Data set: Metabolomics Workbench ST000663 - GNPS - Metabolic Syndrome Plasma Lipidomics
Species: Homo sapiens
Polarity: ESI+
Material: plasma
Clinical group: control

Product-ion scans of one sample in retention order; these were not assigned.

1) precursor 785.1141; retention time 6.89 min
n|m/z|RelativeIntensity
1|124.9997|39
2|184.0724|1000
3|185.0754|93

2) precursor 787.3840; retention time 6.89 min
n|m/z|RelativeIntensity
1|124.9996|52
2|184.0726|1000
3|185.0757|90
4|785.0648|32

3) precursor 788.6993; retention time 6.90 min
n|m/z|RelativeIntensity
1|124.9996|49
2|184.0728|1000
3|185.0756|485
4|186.0773|221
5|786.0626|116

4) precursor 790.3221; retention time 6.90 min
n|m/z|RelativeIntensity
1|124.9990|49
2|184.0723|1000
3|185.0759|354
4|186.0768|257
5|774.5960|76
6|775.6017|105
7|776.6031|64
8|786.5966|118
9|787.5983|152
10|788.5978|124

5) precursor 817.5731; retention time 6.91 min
n|m/z|RelativeIntensity
1|184.0716|112
2|502.3302|135
3|506.3708|101
4|526.3218|87
5|634.5142|21
6|668.2826|27
7|675.4451|16
8|758.5098|41
9|786.5919|94
10|787.6105|39
11|788.5905|69
12|789.5941|30
13|789.6238|18
14|811.5670|38
15|811.6249|110
16|812.6124|20
17|813.5986|78
18|817.5696|1000

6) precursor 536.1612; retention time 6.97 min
n|m/z|RelativeIntensity
1|73.0496|50
2|147.0650|99
3|149.0466|87
4|221.0857|133
5|248.9907|52
6|265.0203|47
7|281.0522|1000
8|297.0886|46
9|299.0641|278
10|326.9630|249
11|341.0208|138
12|344.9726|42
13|359.0317|47
14|415.0375|246
15|503.0811|45
16|503.1044|314
17|519.1342|357
18|536.1630|948

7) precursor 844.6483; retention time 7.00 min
n|m/z|RelativeIntensity
1|184.0731|187
2|786.5948|1000

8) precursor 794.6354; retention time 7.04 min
n|m/z|RelativeIntensity
1|184.0734|453
2|653.5471|1000

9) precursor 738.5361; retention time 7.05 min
n|m/z|RelativeIntensity
1|171.1146|17
2|203.1800|27
3|280.2907|20
4|293.2793|52
5|361.2708|470
6|378.2759|263
7|452.3155|25
8|484.2733|91
9|597.5202|160
10|720.5246|18
11|738.5359|1000

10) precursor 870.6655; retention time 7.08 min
n|m/z|RelativeIntensity
1|184.0718|134
2|812.6087|1000

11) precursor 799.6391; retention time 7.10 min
n|m/z|RelativeIntensity
1|184.0733|295
2|185.0776|57
3|186.0799|19
4|219.1770|25
5|307.1253|17
6|391.2863|24
7|525.2738|23
8|528.3305|14
9|581.3472|24
10|743.4330|13
11|743.4622|13
12|763.6031|30
13|770.5853|21
14|785.5667|34
15|786.5907|63
16|787.5933|14
17|794.6151|24
18|799.6367|1000

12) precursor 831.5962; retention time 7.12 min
n|m/z|RelativeIntensity
1|184.0715|103
2|506.3558|123
3|528.3364|136
4|689.4578|78
5|690.2974|26
6|744.5891|36
7|773.5895|28
8|773.6218|123
9|812.6169|31
10|831.5895|1000

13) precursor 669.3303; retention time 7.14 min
n|m/z|RelativeIntensity
1|252.2736|52
2|264.2703|495
3|277.2837|73
4|282.2788|74
5|295.2903|56
6|669.3234|1000

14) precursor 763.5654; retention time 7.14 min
n|m/z|RelativeIntensity
1|184.0733|1000
2|185.0763|160

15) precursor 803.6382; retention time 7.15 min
n|m/z|RelativeIntensity
1|125.0015|48
2|184.0734|1000
3|185.0765|219
4|186.0799|155
5|385.2769|147
6|387.2888|57
7|388.3033|57
8|392.2974|76
9|413.2591|245
10|662.5432|149
11|762.6029|80
12|763.6018|107
13|772.6204|40
14|794.5959|82
15|795.6536|109

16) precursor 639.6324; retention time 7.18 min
n|m/z|RelativeIntensity
1|88.1130|323
2|510.1819|336
3|510.1971|134
4|534.5173|88
5|552.5568|47
6|566.2485|71
7|622.2988|1000
8|639.6404|834

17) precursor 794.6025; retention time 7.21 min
n|m/z|RelativeIntensity
1|184.0727|185
2|526.3255|7
3|653.5450|130
4|794.5975|1000

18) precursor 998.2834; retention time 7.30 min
n|m/z|RelativeIntensity
1|149.0420|18
2|221.0811|13
3|223.0639|17
4|267.0021|24
5|281.0480|53
6|297.0756|12
7|299.0638|20
8|341.0138|76
9|355.0685|262
10|371.1003|255
11|429.0868|157
12|445.1245|131
13|503.0962|107
14|519.1326|31
15|741.2109|17
16|947.2257|26
17|963.2485|116
18|998.2843|1000

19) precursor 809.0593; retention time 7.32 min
n|m/z|RelativeIntensity
1|184.0731|816
2|580.5370|114
3|625.5446|30
4|625.5773|171
5|721.5521|48
6|749.5662|283
7|785.6350|46
8|788.6129|1000
9|789.6187|82

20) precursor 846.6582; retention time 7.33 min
n|m/z|RelativeIntensity
1|184.0734|361
2|788.6113|1000

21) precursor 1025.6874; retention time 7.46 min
n|m/z|RelativeIntensity
1|163.1116|27
2|183.1366|111
3|219.1727|58
4|285.1789|27
5|341.2448|53
6|516.2692|25
7|566.2431|39
8|622.2990|37
9|678.3686|51
10|682.3627|34
11|728.3519|49
12|738.4091|88
13|784.4097|208
14|794.4652|73
15|840.4736|834
16|896.5363|374
17|952.5959|429
18|1025.6851|1000

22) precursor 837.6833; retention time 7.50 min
n|m/z|RelativeIntensity
1|146.9820|15
2|184.0733|348
3|185.0765|17
4|632.5625|18
5|654.5457|82
6|777.5297|18
7|777.5699|14
8|778.5433|151
9|778.6091|15
10|819.6835|19
11|834.9371|18
12|837.6748|1000

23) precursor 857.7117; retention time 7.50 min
n|m/z|RelativeIntensity
1|184.0732|238
2|738.5567|32
3|797.6386|67
4|799.6592|1000
5|857.7213|91

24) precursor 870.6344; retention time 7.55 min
n|m/z|RelativeIntensity
1|184.0728|38
2|687.5646|50
3|783.5804|9
4|810.5522|11
5|811.5551|202
6|811.6299|10
7|812.6087|242
8|870.6263|1000

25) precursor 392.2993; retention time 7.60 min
n|m/z|RelativeIntensity
1|71.0871|57
2|149.0229|1000
3|150.0262|459
4|167.0319|157
5|168.0364|102
6|271.9456|39
7|280.1663|180
8|289.9488|68
9|331.9958|48
10|392.2949|294

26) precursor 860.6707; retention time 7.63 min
n|m/z|RelativeIntensity
1|184.0737|430
2|185.0715|60
3|758.5739|47
4|759.5810|47
5|763.5721|57
6|773.6007|142
7|773.6349|142
8|776.5981|238
9|801.5079|87
10|802.6084|324
11|802.6354|1000
12|802.6990|203
13|830.5973|118
14|830.6407|128
15|835.6465|177

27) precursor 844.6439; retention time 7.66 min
n|m/z|RelativeIntensity
1|184.0764|338
2|785.5046|128
3|785.5439|383
4|786.5646|586
5|786.6084|1000
6|844.6505|198

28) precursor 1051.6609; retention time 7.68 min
n|m/z|RelativeIntensity
1|219.1744|207
2|542.2460|85
3|598.3139|112
4|630.6071|26
5|630.6274|26
6|760.4070|397
7|760.4537|70
8|814.6793|29
9|816.4728|29
10|816.5172|29
11|866.4486|100
12|922.4974|67
13|922.5247|145
14|978.5635|176
15|978.5967|149
16|1034.6172|203
17|1034.6433|299
18|1051.6703|1000

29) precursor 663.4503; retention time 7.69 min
n|m/z|RelativeIntensity
1|383.1256|34
2|383.1483|34
3|439.1949|148
4|495.2613|608
5|551.3224|462
6|607.3876|494
7|663.4465|1000

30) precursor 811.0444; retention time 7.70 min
n|m/z|RelativeIntensity
1|184.0710|163
2|605.6032|69
3|626.5776|110
4|627.5800|567
5|750.5660|124
6|751.4660|45
7|751.5773|1000

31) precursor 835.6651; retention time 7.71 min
n|m/z|RelativeIntensity
1|652.5953|165
2|776.5856|261
3|835.6583|1000

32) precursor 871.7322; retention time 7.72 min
n|m/z|RelativeIntensity
1|184.0734|173
2|813.6778|1000
3|871.7215|108

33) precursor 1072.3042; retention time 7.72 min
n|m/z|RelativeIntensity
1|223.0657|13
2|266.9972|13
3|281.0489|49
4|297.0822|30
5|341.0097|14
6|341.0246|13
7|355.0691|155
8|371.1018|137
9|429.0830|93
10|445.1189|153
11|503.1072|38
12|519.1308|39
13|577.1280|26
14|813.6838|13
15|1037.2435|17
16|1037.2664|32
17|1037.2980|17
18|1072.2954|1000

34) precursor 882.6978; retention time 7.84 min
n|m/z|RelativeIntensity
1|184.0727|172
2|824.6455|1000
3|882.6902|152

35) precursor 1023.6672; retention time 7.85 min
n|m/z|RelativeIntensity
1|184.0829|37
2|199.1328|928
3|219.1745|82
4|311.2350|49
5|828.1595|79
6|835.6789|66
7|835.7065|80
8|838.5261|107
9|876.5797|204
10|963.6287|29
11|988.6229|58
12|1023.6719|1000

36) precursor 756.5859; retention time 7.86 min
n|m/z|RelativeIntensity
1|184.0734|17
2|322.3487|16
3|335.3298|22
4|337.2721|441
5|420.3201|231
6|460.2802|33
7|615.5657|134
8|756.5833|1000

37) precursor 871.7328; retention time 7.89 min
n|m/z|RelativeIntensity
1|184.0720|167
2|813.6743|1000
3|871.7316|124

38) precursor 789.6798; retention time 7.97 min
n|m/z|RelativeIntensity
1|184.0733|259
2|185.0760|15
3|789.6755|1000

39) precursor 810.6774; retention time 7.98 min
n|m/z|RelativeIntensity
1|184.0729|331
2|264.2678|231
3|600.6009|32
4|612.6010|126
5|614.6184|33
6|630.6133|495
7|648.6159|71
8|751.5701|35
9|792.6638|1000
10|810.6690|468

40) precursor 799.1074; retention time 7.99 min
n|m/z|RelativeIntensity
1|149.0242|343
2|167.0407|110
3|184.0762|455
4|279.1624|95
5|339.2991|47
6|391.2843|1000
7|408.3138|69
8|493.3817|76
9|577.5093|102
10|618.6223|85
11|736.5956|185
12|737.1070|93
13|780.6428|48

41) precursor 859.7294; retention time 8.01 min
n|m/z|RelativeIntensity
1|184.0732|222
2|801.6808|1000
3|859.7272|401

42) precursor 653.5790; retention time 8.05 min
n|m/z|RelativeIntensity
1|59.0628|498
2|356.3301|33
3|556.4420|23
4|618.5532|16
5|620.5064|128
6|653.5765|1000

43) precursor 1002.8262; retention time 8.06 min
n|m/z|RelativeIntensity
1|149.0234|122
2|167.0336|44
3|261.1487|37
4|279.1578|83
5|313.2726|106
6|339.2875|111
7|391.2822|1000
8|408.3081|31
9|577.5139|732
10|595.5264|59
11|612.5499|487
12|1002.8254|206

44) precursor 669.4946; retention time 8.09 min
n|m/z|RelativeIntensity
1|163.1121|70
2|279.0946|35
3|339.2875|102
4|403.1997|19
5|427.3949|79
6|429.3762|16
7|603.5365|122
8|669.4901|1000

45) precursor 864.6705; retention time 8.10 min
n|m/z|RelativeIntensity
1|184.0711|137
2|681.5765|14
3|681.6182|7
4|805.5435|8
5|805.5795|8
6|805.6436|8
7|806.5397|10
8|806.5673|10
9|847.3869|11
10|847.4456|179
11|864.6731|1000

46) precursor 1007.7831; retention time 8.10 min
n|m/z|RelativeIntensity
1|219.1733|332
2|220.1766|189
3|255.1368|264
4|256.1406|190
5|311.1990|379
6|312.2023|329
7|313.2043|99
8|413.2637|231
9|617.5073|302
10|765.4263|62
11|766.4258|81
12|821.4814|112
13|822.4890|221
14|877.5509|149
15|878.5475|557
16|933.6130|139
17|934.6138|1000
18|990.6716|219

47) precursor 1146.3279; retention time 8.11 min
n|m/z|RelativeIntensity
1|221.0865|12
2|267.0008|8
3|281.0498|26
4|297.0808|9
5|341.0174|27
6|355.0691|137
7|371.0995|126
8|429.0887|90
9|445.1162|87
10|503.1045|35
11|519.1371|20
12|577.1226|9
13|835.1866|11
14|835.6394|7
15|873.1902|7
16|1095.2345|12
17|1111.2821|100
18|1146.3137|1000

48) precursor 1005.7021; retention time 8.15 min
n|m/z|RelativeIntensity
1|199.0746|38
2|219.1734|250
3|255.1363|220
4|311.1993|346
5|367.2615|58
6|423.3224|51
7|658.3802|19
8|714.4456|21
9|764.4202|60
10|820.4821|153
11|876.5460|320
12|932.6043|574
13|988.6696|94
14|1005.6959|1000

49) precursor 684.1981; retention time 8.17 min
n|m/z|RelativeIntensity
1|73.0492|17
2|207.0326|39
3|221.0842|76
4|225.0399|21
5|239.0921|10
6|267.0015|38
7|281.0519|50
8|285.0106|20
9|295.1033|36
10|326.9608|8
11|341.0188|197
12|355.0671|151
13|359.0249|55
14|400.9778|19
15|401.0018|9
16|429.0878|276
17|475.0038|14
18|684.1993|1000

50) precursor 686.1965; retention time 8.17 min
n|m/z|RelativeIntensity
1|147.0712|12
2|207.0396|15
3|221.0869|68
4|222.0820|8
5|223.0927|23
6|341.0217|89
7|342.0094|19
8|343.0052|141
9|343.0411|19
10|355.0710|38
11|356.0596|19
12|357.0783|105
13|429.0803|84
14|429.0926|31
15|430.0812|58
16|431.0709|79
17|431.0865|245
18|686.1981|1000

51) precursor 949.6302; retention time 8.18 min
n|m/z|RelativeIntensity
1|199.0790|19
2|219.1742|376
3|255.1365|139
4|311.2022|75
5|367.2514|87
6|764.4304|23
7|820.4600|39
8|820.4848|165
9|820.5142|47
10|835.1510|48
11|876.5315|73
12|876.5665|104
13|889.6044|332
14|889.6448|61
15|913.6511|112
16|913.6907|62
17|932.6118|222
18|949.6320|1000

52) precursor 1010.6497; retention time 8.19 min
n|m/z|RelativeIntensity
1|184.0737|38
2|219.1736|57
3|341.2543|35
4|756.5025|40
5|757.4897|40
6|795.4819|38
7|815.6896|40
8|816.7019|177
9|919.6002|33
10|950.6205|168
11|950.6484|64
12|974.6835|59
13|975.6586|1000
14|993.6690|517
15|1010.6635|161

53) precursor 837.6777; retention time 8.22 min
n|m/z|RelativeIntensity
1|654.6096|135
2|778.6014|259
3|837.6740|1000

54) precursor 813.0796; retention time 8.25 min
n|m/z|RelativeIntensity
1|184.0720|1000
2|185.0742|131
3|632.6141|254
4|794.6766|290

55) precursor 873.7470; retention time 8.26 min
n|m/z|RelativeIntensity
1|184.0728|196
2|815.6934|1000
3|873.7486|133

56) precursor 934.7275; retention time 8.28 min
n|m/z|RelativeIntensity
1|184.0743|143
2|816.6882|33
3|876.6804|1000
4|878.6879|111
5|934.7380|192

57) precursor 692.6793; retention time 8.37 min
n|m/z|RelativeIntensity
1|59.0629|1000
2|262.2509|134
3|369.3511|159
4|393.3059|164
5|413.2600|56
6|413.2815|224
7|616.5956|205
8|657.5464|318
9|657.5729|776

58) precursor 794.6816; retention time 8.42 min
n|m/z|RelativeIntensity
1|184.0739|59
2|252.2658|13
3|264.2675|140
4|282.2755|9
5|368.3833|5
6|444.3275|5
7|495.3909|7
8|503.4118|7
9|521.3853|10
10|577.5139|10
11|602.6110|8
12|602.6292|7
13|614.6177|48
14|616.6295|32
15|632.6229|8
16|632.6422|22
17|699.2661|6
18|794.6802|1000

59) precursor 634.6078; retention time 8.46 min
n|m/z|RelativeIntensity
1|133.0944|43
2|250.2447|65
3|252.2608|35
4|262.2519|352
5|264.2646|199
6|280.2662|161
7|282.2898|137
8|369.3506|193
9|598.5988|136
10|616.5950|1000
11|616.6294|138
12|617.4802|138
13|634.6001|650

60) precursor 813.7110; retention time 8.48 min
n|m/z|RelativeIntensity
1|184.0732|1000
2|185.0789|35
3|252.2671|36
4|264.2653|94
5|265.2712|54
6|615.6245|83
7|615.6461|33
8|628.5234|54
9|632.6337|35
10|633.6336|208
11|651.6451|40
12|672.6388|44
13|753.5991|61
14|795.6890|566
15|811.0427|34
